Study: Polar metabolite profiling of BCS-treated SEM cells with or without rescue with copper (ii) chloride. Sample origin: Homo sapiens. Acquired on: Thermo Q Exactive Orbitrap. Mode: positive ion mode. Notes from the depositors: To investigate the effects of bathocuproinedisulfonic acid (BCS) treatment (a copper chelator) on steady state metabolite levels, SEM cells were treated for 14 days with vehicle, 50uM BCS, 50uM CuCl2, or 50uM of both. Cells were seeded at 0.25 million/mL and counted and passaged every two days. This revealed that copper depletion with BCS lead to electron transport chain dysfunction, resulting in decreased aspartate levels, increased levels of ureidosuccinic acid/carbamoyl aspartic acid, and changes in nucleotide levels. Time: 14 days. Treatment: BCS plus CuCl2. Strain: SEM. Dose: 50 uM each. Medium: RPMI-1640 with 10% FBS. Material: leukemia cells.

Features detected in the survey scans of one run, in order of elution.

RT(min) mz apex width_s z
9.85 151.112 9.1e4 45 -
9.85 123.092 8.4e4 39 -
9.88 144.138 2.8e5 280 -
9.88 398.081 2.5e5 7 -
9.88 405.196 2.3e5 7 -
9.88 142.086 6.9e4 6 -
9.90 264.054 3.2e5 37 -
9.90 76.458 2.3e5 10 -
9.90 310.110 2.0e5 15 -
9.90 184.106 1.6e5 9 -
9.90 205.086 1.4e5 10 -
9.90 549.034 1.0e5 15 -
9.92 563.119 3.5e5 9 -
9.92 312.114 1.8e5 102 -
9.92 748.093 1.6e5 13 -
9.92 680.473 1.6e5 51 -
9.92 254.108 1.5e5 22 -
9.92 445.381 1.2e5 99 -
9.92 247.088 1.1e5 235 -
9.92 132.102 1.0e5 145 -
9.92 126.003 9.6e4 9 -
9.92 184.035 7.2e4 19 -
9.95 263.049 5.4e5 27 -
9.95 716.152 4.0e5 16 1
9.95 272.999 2.5e5 10 -
9.95 140.011 2.5e5 13 -
9.95 298.096 2.5e5 19 -
9.95 430.035 2.1e5 13 -
9.95 371.314 1.6e5 19 -
9.95 194.085 1.5e5 6 -
9.95 177.033 1.5e5 12 -
9.95 116.034 1.4e5 19 -
9.95 560.986 1.3e5 9 -
9.95 452.320 1.2e5 37 -
9.95 237.196 1.2e5 287 -
9.95 442.036 1.1e5 10 -
9.95 220.082 1.1e5 27 -
9.95 413.021 1.0e5 42 -
9.95 125.096 9.4e4 40 -
9.95 477.367 8.8e4 31 -
